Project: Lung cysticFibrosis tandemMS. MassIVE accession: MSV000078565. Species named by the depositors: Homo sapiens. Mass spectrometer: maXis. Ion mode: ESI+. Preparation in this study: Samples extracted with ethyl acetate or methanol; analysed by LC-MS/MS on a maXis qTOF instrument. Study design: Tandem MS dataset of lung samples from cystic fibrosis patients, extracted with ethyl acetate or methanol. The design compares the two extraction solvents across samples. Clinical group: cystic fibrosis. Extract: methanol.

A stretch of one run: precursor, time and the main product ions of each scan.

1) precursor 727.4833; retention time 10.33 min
ms2 = {361.271: 100, 725.450: 97, 591.496: 68, 184.074: 64, 662.392: 63, 135.005: 61, 265.968: 59, 457.243: 59, 108.973: 58, 172.111: 57, 364.257: 57, 362.273: 56, 117.113: 55, 521.303: 54, 503.877: 53, 653.869: 52, 232.172: 51, 197.198: 50}

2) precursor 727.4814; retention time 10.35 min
ms2 = {591.494: 100, 724.500: 91, 158.970: 89, 184.072: 88, 365.264: 84, 725.457: 82, 361.276: 77, 630.283: 57, 585.526: 53, 489.411: 50, 657.369: 47, 592.512: 46, 364.253: 45, 311.309: 44, 486.185: 43, 542.481: 43, 239.233: 42, 252.958: 42}

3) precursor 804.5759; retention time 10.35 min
ms2 = {184.074: 100, 442.299: 35, 441.298: 23, 226.950: 21, 146.982: 19, 801.670: 17, 124.996: 15, 514.896: 14, 546.465: 14, 166.060: 13, 131.085: 12, 306.902: 12, 383.240: 12, 496.356: 12, 800.474: 12, 237.087: 12, 782.571: 11, 573.862: 11}

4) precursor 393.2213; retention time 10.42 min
ms2 = {184.073: 100, 281.206: 63, 351.179: 63, 353.105: 55, 188.975: 54, 380.775: 54, 262.160: 52, 391.202: 52, 149.032: 51, 181.917: 51, 331.248: 51, 273.964: 49, 324.332: 48, 389.199: 45, 133.024: 44, 255.048: 43, 329.191: 43, 288.134: 42}

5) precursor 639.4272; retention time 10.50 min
ms2 = {637.366: 100, 197.970: 83, 267.290: 68, 367.328: 68, 405.201: 64, 476.305: 62, 503.217: 62, 570.322: 62, 283.261: 59, 487.117: 57, 597.974: 57, 229.103: 56, 300.975: 56, 311.292: 56, 569.318: 56, 174.114: 54, 420.113: 54, 401.939: 53}

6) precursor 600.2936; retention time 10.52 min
ms2 = {336.935: 100, 513.327: 100, 523.687: 100, 173.078: 94, 269.252: 89, 435.170: 89, 596.336: 89, 151.963: 86, 598.376: 86, 533.944: 81, 597.535: 79, 265.962: 78, 598.536: 76, 529.810: 73, 183.065: 70, 372.832: 70, 435.336: 70, 186.089: 68}

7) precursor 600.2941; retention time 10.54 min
ms2 = {598.539: 100, 597.534: 57, 132.992: 57, 598.405: 54, 585.532: 50, 530.874: 49, 430.902: 48, 476.701: 46, 597.158: 46, 470.398: 45, 597.380: 44, 475.156: 43, 246.117: 41, 386.113: 41, 408.914: 41, 505.577: 40, 343.873: 39, 334.180: 38}

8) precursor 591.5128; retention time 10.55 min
ms2 = {525.288: 100, 589.439: 68, 589.407: 57, 589.391: 55, 210.112: 45, 588.332: 39, 221.142: 37, 588.418: 37, 573.401: 36, 313.270: 35, 547.268: 34, 173.076: 33, 518.814: 32, 523.264: 32, 121.067: 31, 455.309: 31, 529.330: 30, 231.083: 30}

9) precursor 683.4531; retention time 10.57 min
ms2 = {617.508: 100, 618.522: 26, 680.281: 20, 471.278: 19, 167.052: 19, 216.923: 18, 198.085: 17, 622.616: 17, 199.094: 16, 375.942: 16, 613.330: 16, 226.949: 16, 265.151: 16, 218.917: 15, 269.945: 15, 295.146: 15, 337.282: 15, 550.753: 15}

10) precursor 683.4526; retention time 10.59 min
ms2 = {617.509: 100, 619.531: 42, 618.517: 36, 197.992: 24, 142.057: 22, 478.196: 21, 508.932: 21, 503.534: 21, 466.814: 20, 269.213: 20, 352.895: 19, 679.539: 19, 679.484: 19, 362.925: 18, 663.090: 18, 667.405: 18, 200.951: 17, 438.059: 17}

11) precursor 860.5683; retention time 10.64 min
ms2 = {441.299: 100, 146.981: 19, 226.954: 18, 265.961: 15, 420.288: 15, 129.988: 14, 828.792: 14, 218.070: 13, 491.403: 12, 795.669: 12, 613.520: 12, 779.824: 12, 857.514: 12, 718.879: 12, 378.887: 12, 774.436: 12, 242.925: 11, 377.088: 11}

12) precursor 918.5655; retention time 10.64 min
ms2 = {226.953: 100, 294.940: 40, 782.573: 40, 158.963: 29, 852.572: 25, 488.914: 21, 292.939: 19, 792.581: 19, 609.589: 19, 673.913: 18, 743.392: 17, 784.581: 17, 362.917: 16, 484.293: 16, 160.965: 16, 281.169: 16, 599.500: 16, 645.569: 16}

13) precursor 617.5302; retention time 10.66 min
ms2 = {615.413: 100, 613.337: 88, 615.338: 74, 615.569: 63, 614.342: 62, 221.136: 61, 615.067: 60, 482.984: 59, 574.339: 56, 362.934: 55, 173.083: 54, 608.866: 54, 449.171: 53, 201.069: 52, 227.197: 52, 252.266: 50, 393.216: 50, 229.148: 49}

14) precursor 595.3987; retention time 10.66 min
ms2 = {525.291: 100, 339.287: 95, 226.956: 91, 592.496: 78, 186.024: 63, 155.071: 62, 359.319: 61, 400.019: 61, 259.124: 56, 320.182: 54, 388.853: 54, 584.866: 54, 158.964: 53, 111.038: 52, 361.229: 51, 217.125: 50, 593.380: 50, 323.906: 50}

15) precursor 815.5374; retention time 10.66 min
ms2 = {184.071: 100, 455.309: 27, 146.984: 25, 432.931: 24, 813.615: 24, 149.097: 23, 363.278: 22, 631.504: 21, 441.233: 20, 186.073: 20, 158.967: 19, 385.221: 19, 812.606: 19, 226.954: 19, 453.300: 19, 813.741: 19, 792.983: 18, 319.008: 18}

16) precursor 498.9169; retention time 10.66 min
ms2 = {226.951: 100, 455.309: 20, 496.284: 17, 294.936: 14, 158.967: 14, 362.926: 14, 430.916: 13, 497.229: 11, 363.932: 9, 316.221: 9, 411.161: 9, 441.296: 9, 109.025: 8, 201.027: 8, 455.407: 8, 456.090: 7, 437.230: 7, 175.028: 7}

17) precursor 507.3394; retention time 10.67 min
ms2 = {437.229: 100, 504.330: 86, 441.297: 84, 333.714: 67, 184.105: 66, 294.951: 65, 362.168: 60, 482.259: 59, 129.985: 58, 142.059: 58, 504.833: 58, 505.374: 54, 234.890: 53, 341.199: 53, 419.244: 52, 230.109: 51, 433.242: 51, 227.134: 49}

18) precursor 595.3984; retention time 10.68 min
ms2 = {592.494: 100, 525.290: 73, 339.283: 72, 173.078: 61, 423.196: 43, 592.396: 42, 313.271: 41, 155.071: 40, 213.188: 40, 450.377: 39, 353.093: 37, 408.346: 37, 593.364: 37, 508.218: 36, 189.083: 36, 280.265: 36, 340.339: 36, 462.041: 36}

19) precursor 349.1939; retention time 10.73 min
ms2 = {347.158: 100, 290.319: 51, 282.960: 49, 347.126: 47, 347.190: 44, 185.130: 41, 324.064: 40, 344.865: 40, 197.973: 35, 271.070: 35, 279.138: 34, 187.915: 32, 347.254: 32, 210.054: 31, 332.992: 27}

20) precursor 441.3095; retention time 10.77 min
ms2 = {399.242: 100, 438.355: 100, 396.335: 80, 205.198: 65, 215.092: 65, 308.885: 63, 265.962: 62, 429.890: 61, 304.971: 58, 391.345: 57, 438.238: 57, 439.341: 57, 371.212: 56, 439.151: 54, 335.786: 52, 403.365: 52, 431.129: 52, 353.217: 51}

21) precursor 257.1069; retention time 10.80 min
ms2 = {232.197: 100, 225.139: 86, 151.101: 84, 255.196: 84, 137.126: 82, 152.061: 73, 167.092: 73, 239.148: 69, 117.055: 66, 240.158: 66}

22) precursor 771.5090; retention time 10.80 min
ms2 = {226.950: 100, 498.903: 74, 566.898: 68, 430.909: 61, 769.515: 59, 158.965: 58, 184.075: 58, 362.926: 54, 769.448: 41, 559.476: 39, 769.845: 37, 212.095: 36, 327.741: 36, 408.322: 32, 583.992: 32, 123.942: 31, 236.977: 31, 301.977: 31}

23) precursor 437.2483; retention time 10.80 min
ms2 = {232.976: 100, 289.699: 98, 156.083: 82, 127.152: 80, 149.029: 65, 435.257: 65, 339.353: 64, 314.131: 60, 177.114: 57, 217.105: 57, 435.344: 56, 381.160: 55, 435.178: 51, 178.047: 50, 226.946: 50, 424.721: 49, 184.886: 48, 225.142: 48}

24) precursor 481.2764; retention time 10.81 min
ms2 = {441.296: 100, 149.027: 33, 333.715: 24, 447.293: 23, 479.226: 23, 479.284: 23, 478.294: 21, 429.400: 20, 477.465: 20, 236.987: 19, 141.058: 19, 277.966: 18, 479.067: 18, 270.167: 18, 228.955: 17, 275.272: 17, 353.101: 17, 461.418: 17}

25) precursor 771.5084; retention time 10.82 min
ms2 = {226.952: 100, 184.074: 74, 498.902: 68, 768.537: 41, 566.882: 40, 636.883: 38, 430.909: 38, 578.509: 37, 158.965: 36, 768.484: 36, 769.471: 36, 455.304: 34, 566.930: 34, 702.884: 34, 767.588: 33, 634.877: 31, 337.274: 30, 362.923: 30}

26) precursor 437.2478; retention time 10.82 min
ms2 = {184.887: 100, 421.353: 100, 320.877: 92, 103.037: 90, 149.024: 88, 251.745: 87, 142.940: 83, 220.013: 83, 435.157: 83, 218.108: 70, 364.983: 70, 394.993: 70, 375.159: 68, 410.359: 67, 197.039: 60, 316.915: 60, 267.954: 58, 435.300: 50}

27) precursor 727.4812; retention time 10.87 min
ms2 = {641.346: 100, 612.893: 86, 585.536: 84, 105.073: 82, 252.874: 81, 184.881: 79, 371.162: 79, 486.910: 79, 725.424: 79, 723.660: 78, 469.107: 77, 724.260: 74, 598.455: 73, 725.490: 73, 316.144: 70, 650.450: 70, 642.761: 68, 659.350: 68}

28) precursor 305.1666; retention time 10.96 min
ms2 = {303.108: 100, 275.038: 37, 184.062: 36, 238.902: 31, 120.977: 29, 232.977: 27, 259.141: 27, 248.868: 26}

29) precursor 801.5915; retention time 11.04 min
ms2 = {621.482: 100, 622.495: 85, 313.269: 49, 146.984: 37, 799.480: 36, 226.953: 34, 745.457: 29, 194.914: 28, 363.930: 28, 776.498: 28, 362.929: 26, 797.553: 26, 176.154: 26, 306.014: 25, 203.176: 24, 145.099: 23, 799.547: 22, 369.229: 22}

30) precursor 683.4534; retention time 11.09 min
ms2 = {617.514: 100, 613.347: 30, 618.518: 26, 681.464: 23, 681.396: 21, 209.035: 18, 243.139: 17, 415.250: 16, 334.919: 16, 150.974: 16, 317.263: 16, 251.013: 16, 619.514: 14, 651.558: 14, 443.301: 13, 526.720: 13, 112.914: 13, 259.109: 13}

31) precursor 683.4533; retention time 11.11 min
ms2 = {617.510: 100, 598.324: 60, 636.658: 54, 618.519: 53, 311.309: 47, 614.989: 46, 161.046: 43, 537.674: 41, 340.288: 40, 494.397: 40, 200.179: 39, 214.973: 38, 614.350: 38, 421.954: 38, 283.992: 35, 456.312: 35, 295.180: 34, 184.111: 32}

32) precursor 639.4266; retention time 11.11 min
ms2 = {637.379: 100, 226.951: 73, 569.310: 49, 214.122: 47, 436.956: 44, 435.220: 43, 637.456: 43, 339.288: 42, 210.885: 42, 347.186: 39, 161.018: 38, 163.049: 37, 217.157: 37, 320.784: 36, 228.951: 35, 273.128: 35, 584.670: 35, 369.237: 35}

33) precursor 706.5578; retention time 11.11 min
ms2 = {184.073: 100, 643.524: 22, 430.913: 20, 226.951: 18, 703.507: 10, 704.516: 10, 166.063: 9, 197.978: 8, 291.239: 8, 640.501: 8, 703.361: 8, 560.544: 7, 428.942: 7, 469.927: 7, 572.986: 7, 165.011: 7, 158.965: 7, 277.031: 7}

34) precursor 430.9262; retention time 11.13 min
ms2 = {226.952: 100, 429.320: 46, 429.373: 23, 158.964: 16, 429.175: 11, 429.287: 9, 429.240: 7, 391.285: 6, 416.264: 6, 397.234: 6, 383.372: 6, 175.107: 5, 415.251: 5, 361.116: 5, 149.100: 5, 411.209: 5, 216.923: 5, 165.088: 5}

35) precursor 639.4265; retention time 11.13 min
ms2 = {339.288: 100, 239.080: 50, 444.847: 49, 569.323: 48, 266.075: 45, 636.813: 45, 526.390: 44, 619.655: 44, 156.073: 42, 276.210: 42, 388.237: 42, 170.089: 41, 573.385: 41, 600.062: 40, 153.061: 39, 221.275: 38, 302.969: 37, 571.344: 37}

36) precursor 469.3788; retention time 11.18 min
ms2 = {265.962: 100, 200.951: 54, 467.244: 32, 467.369: 32, 176.017: 31, 466.776: 31, 202.885: 31, 227.954: 27, 410.896: 27, 354.774: 27, 466.827: 26, 188.100: 26, 248.884: 26, 266.975: 25, 392.483: 25, 129.986: 24, 324.354: 24, 461.504: 24}

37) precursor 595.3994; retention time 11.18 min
ms2 = {525.296: 100, 217.102: 91, 593.433: 86, 323.716: 60, 521.995: 58, 173.078: 56, 156.076: 54, 244.121: 53, 261.117: 51, 479.261: 51, 324.229: 50, 331.177: 50, 369.241: 49, 505.282: 48, 579.405: 48, 244.180: 47, 512.277: 47, 565.345: 47}

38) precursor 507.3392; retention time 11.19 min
ms2 = {469.325: 100, 504.973: 70, 127.148: 64, 276.158: 55, 437.240: 53, 304.970: 50, 402.255: 48, 441.267: 48, 505.286: 48, 274.138: 47, 463.763: 46, 188.100: 44, 504.286: 44, 158.957: 43, 231.079: 43, 382.295: 43, 320.859: 42, 433.740: 42}

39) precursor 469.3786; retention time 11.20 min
ms2 = {265.961: 100, 226.948: 65, 305.092: 50, 213.182: 46, 367.274: 39, 389.006: 38, 167.139: 36, 467.236: 35, 365.241: 34, 156.827: 32, 172.111: 31, 198.962: 31, 466.242: 31, 467.097: 31, 336.931: 30, 266.958: 29, 460.145: 29, 174.085: 29}

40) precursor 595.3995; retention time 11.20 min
ms2 = {525.288: 100, 593.363: 60, 226.948: 56, 547.268: 49, 186.092: 47, 352.903: 45, 313.274: 43, 155.073: 42, 326.338: 40, 529.384: 39, 355.861: 38, 526.297: 38, 239.092: 37, 285.106: 36, 491.310: 36, 462.268: 35, 265.965: 34, 459.889: 34}

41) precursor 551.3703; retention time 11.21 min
ms2 = {481.265: 100, 264.271: 74, 549.537: 62, 549.355: 57, 548.549: 53, 482.265: 50, 450.268: 44, 298.347: 43, 352.906: 43, 127.035: 41, 186.094: 41, 503.245: 41, 209.187: 39, 212.132: 39, 226.946: 39, 298.168: 39, 314.166: 39, 381.186: 39}

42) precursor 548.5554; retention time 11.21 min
ms2 = {481.266: 100, 531.540: 82, 156.091: 81, 264.268: 79, 378.143: 76, 514.309: 75, 476.414: 70, 465.244: 69, 477.299: 69, 453.770: 67, 483.290: 67, 512.817: 67, 545.791: 64, 482.262: 63, 529.365: 61, 515.289: 60, 291.225: 58, 381.291: 58}

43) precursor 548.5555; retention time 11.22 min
ms2 = {482.258: 100, 481.262: 84, 546.393: 73, 465.249: 67, 529.375: 56, 264.267: 48, 470.013: 43, 176.006: 41, 355.232: 41, 318.117: 40, 265.271: 39, 413.245: 39, 253.265: 38, 521.159: 37, 477.765: 37, 252.268: 36, 301.928: 35, 476.336: 35}

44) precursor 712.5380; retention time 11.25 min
ms2 = {643.523: 100, 644.530: 41, 197.976: 12, 226.949: 12, 645.543: 12, 186.074: 12, 430.910: 12, 692.555: 12, 671.580: 10, 537.932: 10, 593.385: 10, 528.455: 10, 630.313: 10, 209.138: 10, 646.524: 10, 158.957: 9, 535.932: 9, 185.078: 9}

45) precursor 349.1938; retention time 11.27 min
ms2 = {329.176: 100, 227.206: 99, 240.241: 96, 109.106: 77, 347.085: 75, 347.128: 73, 309.199: 69, 184.818: 68, 343.068: 68, 250.301: 66, 345.675: 59, 347.162: 59, 223.134: 56, 290.753: 55}

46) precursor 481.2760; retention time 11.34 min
ms2 = {441.293: 100, 411.232: 65, 479.247: 65, 446.784: 62, 177.106: 58, 478.274: 55, 327.104: 50, 463.977: 50, 276.161: 49, 406.174: 48, 187.054: 47, 226.949: 45, 143.181: 44, 151.071: 44, 479.419: 44, 436.486: 43, 251.161: 42, 466.315: 41}

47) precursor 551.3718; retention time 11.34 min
ms2 = {481.263: 100, 548.543: 55, 482.261: 52, 549.366: 49, 173.081: 42, 281.937: 41, 535.384: 40, 259.141: 39, 465.246: 39, 485.791: 38, 129.983: 38, 155.974: 38, 284.290: 38, 343.990: 37, 549.204: 37, 200.112: 36, 491.901: 36, 549.334: 36}

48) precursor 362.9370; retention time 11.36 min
ms2 = {226.951: 100, 158.964: 46, 361.145: 21, 305.158: 10, 182.118: 7, 261.889: 7, 108.067: 7, 361.184: 7, 360.132: 6, 147.991: 6, 226.915: 6, 170.988: 6, 159.965: 6, 215.084: 6, 361.096: 6, 160.968: 5, 261.127: 5, 360.175: 5}

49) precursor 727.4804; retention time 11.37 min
ms2 = {146.984: 100, 226.949: 100, 173.846: 51, 432.919: 49, 723.515: 49, 184.076: 44, 523.471: 42, 173.081: 41, 562.501: 41, 161.132: 39, 195.031: 39, 245.225: 39, 158.969: 39, 706.479: 39, 441.229: 38, 115.074: 37, 273.924: 37, 282.947: 37}

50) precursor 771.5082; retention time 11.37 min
ms2 = {226.949: 100, 498.901: 94, 184.073: 83, 430.918: 77, 566.886: 71, 634.874: 50, 158.963: 46, 769.467: 45, 362.926: 41, 702.857: 36, 137.135: 32, 685.380: 32, 728.529: 32, 200.949: 30, 313.299: 30, 138.001: 29, 387.407: 29, 198.079: 29}

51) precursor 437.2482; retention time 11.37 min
ms2 = {434.212: 100, 392.369: 74, 339.089: 68, 398.985: 67, 239.154: 66, 114.987: 64, 173.078: 60, 435.278: 60, 165.011: 55, 434.431: 55, 215.086: 54, 349.187: 54, 201.081: 53, 122.095: 52, 184.889: 52, 353.905: 52, 435.226: 52, 300.975: 51}

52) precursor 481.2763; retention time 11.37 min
ms2 = {441.298: 100, 479.253: 49, 151.918: 29, 379.142: 28, 474.319: 28, 349.183: 26, 217.116: 26, 363.904: 25, 311.225: 24, 390.853: 23, 439.134: 22, 479.772: 22, 187.062: 21, 446.792: 21, 209.037: 21, 478.292: 21, 177.111: 20, 216.929: 20}

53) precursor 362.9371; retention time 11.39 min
ms2 = {226.952: 100, 158.965: 87, 361.142: 29, 361.115: 18, 277.091: 12, 333.893: 12, 159.975: 12, 271.165: 11, 144.082: 11, 361.196: 11, 360.174: 11, 272.080: 10, 162.942: 10, 297.091: 10, 361.279: 10, 228.949: 10, 297.029: 9, 361.244: 9}

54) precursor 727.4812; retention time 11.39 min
ms2 = {146.984: 100, 265.961: 94, 184.072: 90, 569.344: 53, 725.815: 53, 252.974: 52, 532.323: 52, 297.307: 51, 679.691: 51, 309.091: 49, 583.636: 49, 209.043: 48, 656.630: 48, 725.442: 48, 413.217: 48, 526.842: 48, 595.879: 45, 491.914: 44}

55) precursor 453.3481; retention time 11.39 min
ms2 = {188.039: 100, 187.037: 76, 451.259: 45, 451.217: 40, 279.164: 38, 381.294: 37, 450.230: 35, 317.192: 33, 151.147: 32, 372.175: 30, 389.183: 30, 414.950: 30, 227.129: 29, 451.358: 29, 189.043: 28, 190.023: 28, 359.266: 28, 234.948: 27}

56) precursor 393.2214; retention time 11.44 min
ms2 = {257.877: 100, 381.358: 89, 208.230: 83, 375.310: 80, 126.980: 79, 257.925: 71, 351.328: 70, 292.221: 67, 348.336: 67, 323.176: 65, 255.943: 63, 126.078: 61, 133.089: 59, 192.994: 57, 226.949: 57, 391.140: 55, 254.978: 54, 391.180: 54}

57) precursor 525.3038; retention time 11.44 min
ms2 = {95.073: 100, 468.906: 81, 327.212: 79, 419.217: 78, 341.994: 76, 166.086: 74, 210.118: 71, 403.157: 71, 187.060: 67, 523.290: 67, 307.160: 64, 467.352: 64, 459.126: 63, 198.026: 60, 268.303: 60, 433.226: 59, 457.265: 59, 203.013: 58}

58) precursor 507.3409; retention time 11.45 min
ms2 = {469.366: 100, 505.330: 70, 437.236: 67, 235.895: 61, 459.213: 59, 230.155: 58, 297.159: 56, 289.189: 55, 505.389: 53, 129.990: 53, 410.738: 52, 126.055: 51, 262.963: 50, 442.306: 49, 469.340: 47, 431.352: 47, 165.011: 43, 421.223: 42}

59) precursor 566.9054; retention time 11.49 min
ms2 = {362.929: 100, 226.955: 97, 158.964: 65, 430.917: 57, 565.337: 38, 294.935: 36, 563.456: 35, 564.469: 26, 363.937: 25, 403.029: 24, 402.961: 19, 296.220: 19, 265.968: 18, 247.921: 18, 382.952: 18, 128.953: 17, 122.100: 16, 159.975: 16}

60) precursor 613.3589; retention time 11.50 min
ms2 = {611.414: 100, 361.026: 56, 405.137: 55, 441.271: 53, 602.971: 53, 270.988: 52, 478.840: 52, 269.308: 51, 209.043: 50, 129.994: 50, 167.075: 49, 257.095: 49, 226.947: 46, 292.241: 46, 163.904: 45, 286.007: 45, 406.955: 45, 466.522: 45}
